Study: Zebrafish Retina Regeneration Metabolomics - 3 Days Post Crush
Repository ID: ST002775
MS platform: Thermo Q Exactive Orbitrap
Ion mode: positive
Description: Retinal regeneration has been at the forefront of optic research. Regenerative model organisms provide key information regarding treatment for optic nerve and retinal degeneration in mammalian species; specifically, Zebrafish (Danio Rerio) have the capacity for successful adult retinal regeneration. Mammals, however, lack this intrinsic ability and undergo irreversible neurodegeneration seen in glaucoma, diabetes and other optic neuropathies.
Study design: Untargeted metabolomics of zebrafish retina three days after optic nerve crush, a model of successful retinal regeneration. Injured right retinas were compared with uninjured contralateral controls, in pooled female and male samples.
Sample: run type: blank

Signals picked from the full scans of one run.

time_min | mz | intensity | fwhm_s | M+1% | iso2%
8.49 | 445.120 | 2.6e4 | 9 | - | -
8.49 | 284.938 | 2.3e4 | 8 | - | -
8.51 | 82.014 | 3.5e4 | 8 | - | -
8.51 | 110.971 | 2.8e4 | 7 | - | -
8.51 | 191.128 | 2.7e4 | 7 | - | -
8.51 | 177.112 | 2.4e4 | 17 | - | -
8.53 | 228.934 | 5.4e4 | 16 | - | -
8.53 | 252.911 | 3.1e4 | 10 | - | -
8.53 | 300.892 | 2.9e4 | 13 | - | -
8.54 | 122.060 | 2.6e4 | 21 | - | -
8.54 | 177.127 | 2.3e4 | 13 | - | -
8.58 | 125.112 | 5.0e4 | 23 | - | -
8.58 | 237.185 | 3.3e4 | 28 | - | -
8.59 | 162.058 | 2.6e4 | 9 | - | -
8.59 | 141.164 | 2.4e4 | 9 | - | -
8.61 | 131.070 | 3.0e4 | 44 | - | -
8.61 | 240.131 | 2.9e4 | 34 | - | -
8.61 | 165.127 | 2.3e4 | 10 | - | -
8.63 | 187.133 | 3.5e4 | 110 | - | -
8.63 | 143.154 | 2.9e4 | 19 | - | -
8.63 | 108.056 | 2.8e4 | 34 | - | -
8.63 | 140.082 | 2.7e4 | 7 | - | -
8.63 | 313.858 | 2.1e4 | 8 | - | -
8.65 | 235.205 | 2.1e4 | 5 | - | -
8.66 | 323.128 | 5.8e4 | 30 | - | -
8.66 | 152.016 | 3.2e4 | 19 | - | -
8.68 | 234.956 | 3.6e4 | 26 | - | -
8.68 | 190.148 | 3.2e4 | 53 | - | -
8.68 | 332.095 | 2.6e4 | 14 | - | -
8.68 | 305.949 | 2.6e4 | 14 | - | -
8.68 | 108.074 | 2.5e4 | 19 | - | -
8.70 | 254.899 | 3.6e4 | 28 | - | -
8.70 | 115.088 | 2.8e4 | 8 | - | -
8.70 | 213.148 | 2.4e4 | 13 | - | -
8.72 | 464.017 | 3.1e4 | 8 | - | -
8.72 | 188.128 | 2.7e4 | 13 | - | -
8.73 | 304.894 | 3.9e4 | 34 | - | -
8.73 | 310.860 | 3.3e4 | 18 | - | -
8.75 | 143.070 | 3.1e4 | 37 | - | -
8.75 | 485.999 | 3.0e4 | 18 | - | -
8.75 | 261.917 | 2.7e4 | 4 | - | -
8.75 | 177.112 | 2.7e4 | 24 | - | -
8.75 | 130.056 | 2.6e4 | 49 | - | -
8.77 | 140.962 | 2.8e4 | 20 | - | -
8.77 | 253.216 | 2.4e4 | 8 | - | -
8.79 | 165.127 | 3.0e4 | 6 | - | -
8.80 | 228.037 | 4.0e4 | 81 | - | -
8.80 | 80.948 | 3.9e4 | 32 | - | -
8.80 | 272.862 | 2.9e4 | 29 | - | -
8.80 | 271.227 | 2.5e4 | 16 | - | -
8.80 | 165.147 | 2.4e4 | 9 | - | -
8.82 | 190.148 | 3.2e4 | 13 | - | -
8.82 | 252.189 | 2.9e4 | 34 | - | -
8.82 | 450.018 | 2.9e4 | 19 | - | -
8.82 | 309.203 | 2.9e4 | 28 | - | -
8.84 | 136.048 | 4.1e4 | 37 | - | -
8.84 | 212.100 | 2.9e4 | 46 | - | -
8.84 | 166.144 | 2.9e4 | 13 | - | -
8.84 | 240.092 | 2.8e4 | 8 | - | -
8.86 | 216.923 | 3.0e4 | 31 | - | -
8.86 | 300.905 | 2.9e4 | 17 | - | -
8.86 | 192.138 | 2.6e4 | 12 | - | -
8.87 | 200.975 | 4.6e4 | 27 | - | -
8.87 | 362.875 | 3.9e4 | 31 | - | -
8.87 | 217.103 | 3.5e4 | 44 | - | -
8.87 | 110.060 | 2.9e4 | 46 | - | -
8.89 | 168.123 | 3.1e4 | 80 | - | -
8.89 | 112.112 | 3.0e4 | 41 | - | -
8.89 | 199.133 | 2.6e4 | 14 | - | -
8.91 | 136.073 | 4.1e4 | 59 | - | -
8.91 | 235.205 | 2.5e4 | 13 | - | -
8.91 | 199.101 | 2.4e4 | 17 | - | -
8.93 | 115.089 | 2.9e4 | 12 | - | -
8.94 | 177.160 | 6.3e4 | 18 | - | -
8.94 | 164.136 | 2.6e4 | 32 | - | -
8.94 | 162.128 | 2.4e4 | 16 | - | -
8.94 | 269.175 | 2.4e4 | 9 | - | -
8.94 | 85.065 | 2.4e4 | 15 | - | -
8.96 | 156.063 | 3.6e4 | 39 | - | -
8.96 | 190.148 | 3.3e4 | 17 | - | -
8.96 | 163.123 | 2.6e4 | 38 | - | -
8.96 | 376.848 | 2.5e4 | 10 | - | -
8.98 | 449.077 | 4.6e4 | 17 | - | -
8.98 | 152.016 | 2.7e4 | 37 | - | -
8.98 | 118.123 | 2.5e4 | 18 | - | -
9.00 | 346.859 | 4.2e4 | 36 | - | -
9.00 | 264.253 | 3.0e4 | 94 | - | -
9.00 | 334.303 | 2.6e4 | 16 | - | -
9.00 | 187.096 | 2.4e4 | 12 | - | -
9.01 | 236.907 | 2.9e4 | 26 | - | -
9.03 | 316.870 | 3.4e4 | 29 | - | -
9.03 | 99.045 | 2.8e4 | 22 | - | -
9.05 | 679.105 | 3.9e4 | 12 | - | -
9.07 | 278.872 | 2.8e4 | 7 | - | -
9.07 | 177.127 | 2.6e4 | 40 | - | -
9.08 | 673.088 | 3.3e4 | 10 | - | -
9.08 | 744.082 | 3.0e4 | 18 | - | -
9.08 | 305.912 | 2.7e4 | 14 | - | -
9.08 | 324.877 | 2.6e4 | 27 | - | -
9.08 | 309.203 | 2.5e4 | 8 | - | -
9.08 | 179.143 | 2.2e4 | 9 | - | -
9.10 | 393.291 | 2.5e4 | 19 | - | -
9.12 | 296.882 | 3.6e4 | 24 | - | -
9.12 | 204.123 | 3.4e4 | 18 | - | -
9.12 | 217.103 | 3.3e4 | 7 | - | -
9.12 | 308.081 | 2.9e4 | 12 | - | -
9.12 | 406.949 | 2.8e4 | 4 | - | -
9.12 | 109.076 | 2.8e4 | 23 | - | -
9.12 | 164.136 | 2.7e4 | 13 | - | -
9.14 | 190.148 | 3.7e4 | 15 | - | -
9.14 | 97.040 | 3.2e4 | 73 | - | -
9.14 | 193.107 | 2.8e4 | 12 | - | -
9.14 | 228.196 | 2.8e4 | 30 | - | -
9.14 | 192.150 | 2.7e4 | 14 | - | -
9.14 | 206.121 | 2.4e4 | 7 | - | -
9.14 | 252.918 | 2.4e4 | 22 | - | -
9.15 | 278.893 | 3.8e4 | 18 | - | -
9.15 | 142.918 | 3.2e4 | 19 | - | -
9.15 | 188.128 | 2.9e4 | 31 | - | -
9.15 | 114.055 | 2.6e4 | 23 | - | -
9.17 | 366.865 | 3.1e4 | 18 | - | -
9.17 | 131.162 | 2.2e4 | 13 | - | -
9.19 | 651.106 | 4.7e4 | 29 | - | -
9.19 | 460.868 | 3.4e4 | 12 | - | -
9.19 | 262.945 | 3.4e4 | 19 | - | -
9.21 | 419.976 | 3.8e4 | 25 | - | -
9.21 | 443.976 | 3.0e4 | 18 | - | -
9.21 | 108.045 | 2.3e4 | 16 | - | -
9.22 | 392.829 | 5.1e4 | 39 | - | -
9.22 | 147.990 | 4.4e4 | 31 | - | -
9.22 | 396.961 | 3.6e4 | 7 | - | -
9.22 | 199.133 | 2.9e4 | 32 | - | -
9.22 | 101.079 | 2.6e4 | 9 | - | -
9.22 | 213.149 | 2.4e4 | 10 | - | -
9.24 | 145.000 | 6.3e4 | 30 | - | -
9.24 | 230.890 | 5.8e4 | 87 | - | -
9.24 | 142.976 | 5.1e4 | 137 | - | -
9.26 | 248.900 | 6.2e4 | 111 | - | -
9.26 | 218.910 | 5.8e4 | 26 | - | -
9.26 | 286.898 | 4.3e4 | 30 | - | -
9.26 | 352.887 | 4.2e4 | 40 | - | -
9.26 | 283.908 | 4.1e4 | 32 | - | -
9.28 | 88.953 | 5.8e4 | 27 | - | -
9.28 | 122.547 | 3.2e4 | 9 | - | -
9.28 | 542.820 | 2.7e4 | 13 | - | -
9.29 | 190.148 | 3.8e4 | 28 | - | -
9.29 | 268.026 | 3.7e4 | 45 | - | -
9.29 | 98.072 | 3.5e4 | 247 | - | -
9.29 | 546.797 | 3.4e4 | 15 | - | -
9.29 | 302.910 | 3.4e4 | 24 | - | -
9.29 | 368.852 | 3.2e4 | 18 | - | -
9.29 | 212.100 | 2.7e4 | 15 | - | -
9.29 | 204.889 | 2.4e4 | 5 | - | -
9.31 | 430.873 | 5.3e4 | 16 | - | -
9.31 | 325.926 | 5.2e4 | 32 | - | -
9.31 | 584.809 | 4.5e4 | 23 | - | -
9.31 | 102.034 | 4.2e4 | 13 | - | -
9.31 | 272.876 | 4.1e4 | 24 | - | -
9.31 | 524.816 | 3.9e4 | 14 | - | -
9.31 | 184.003 | 3.8e4 | 51 | - | -
9.31 | 372.823 | 3.7e4 | 29 | - | -
9.31 | 359.902 | 3.5e4 | 15 | - | -
9.31 | 324.915 | 3.1e4 | 57 | - | -
9.31 | 259.937 | 2.6e4 | 12 | - | -
9.31 | 242.284 | 2.5e4 | 12 | - | -
9.33 | 480.850 | 6.1e4 | 23 | - | -
9.33 | 88.024 | 5.1e4 | 27 | - | -
9.33 | 186.044 | 4.6e4 | 31 | - | -
9.33 | 378.034 | 3.5e4 | 34 | - | -
9.33 | 162.058 | 3.2e4 | 42 | - | -
9.33 | 75.100 | 2.9e4 | 15 | - | -
9.33 | 436.839 | 2.5e4 | 12 | - | -
9.35 | 412.868 | 4.9e4 | 20 | - | -
9.35 | 380.896 | 3.7e4 | 14 | - | -
9.35 | 236.921 | 3.7e4 | 14 | - | -
9.35 | 115.088 | 3.0e4 | 26 | - | -
9.36 | 416.840 | 5.7e4 | 27 | - | -
9.36 | 154.942 | 5.4e4 | 91 | - | -
9.36 | 418.828 | 3.9e4 | 25 | - | -
9.36 | 112.979 | 2.7e4 | 14 | - | -
9.36 | 137.106 | 2.5e4 | 8 | - | -
9.38 | 385.902 | 5.0e4 | 18 | - | -
9.38 | 111.039 | 3.4e4 | 17 | - | -
9.38 | 108.056 | 3.3e4 | 118 | - | -
9.40 | 126.983 | 3.6e4 | 29 | - | -
9.40 | 122.060 | 2.7e4 | 13 | - | -
9.40 | 306.272 | 2.4e4 | 13 | - | -
9.42 | 292.284 | 3.0e4 | 72 | - | -
9.42 | 157.170 | 2.6e4 | 16 | - | -
9.43 | 174.992 | 3.3e4 | 64 | - | -
9.43 | 110.060 | 2.9e4 | 7 | - | -
9.45 | 190.139 | 5.2e4 | 152 | - | -
9.45 | 299.895 | 3.3e4 | 38 | - | -
9.45 | 250.201 | 2.9e4 | 24 | - | -
9.45 | 358.201 | 2.2e4 | 8 | - | -
9.47 | 165.127 | 2.9e4 | 14 | - | -
9.48 | 274.916 | 6.0e4 | 42 | - | -
9.48 | 137.096 | 3.0e4 | 21 | - | -
9.48 | 114.055 | 2.9e4 | 12 | - | -
9.48 | 445.120 | 2.8e4 | 9 | - | -
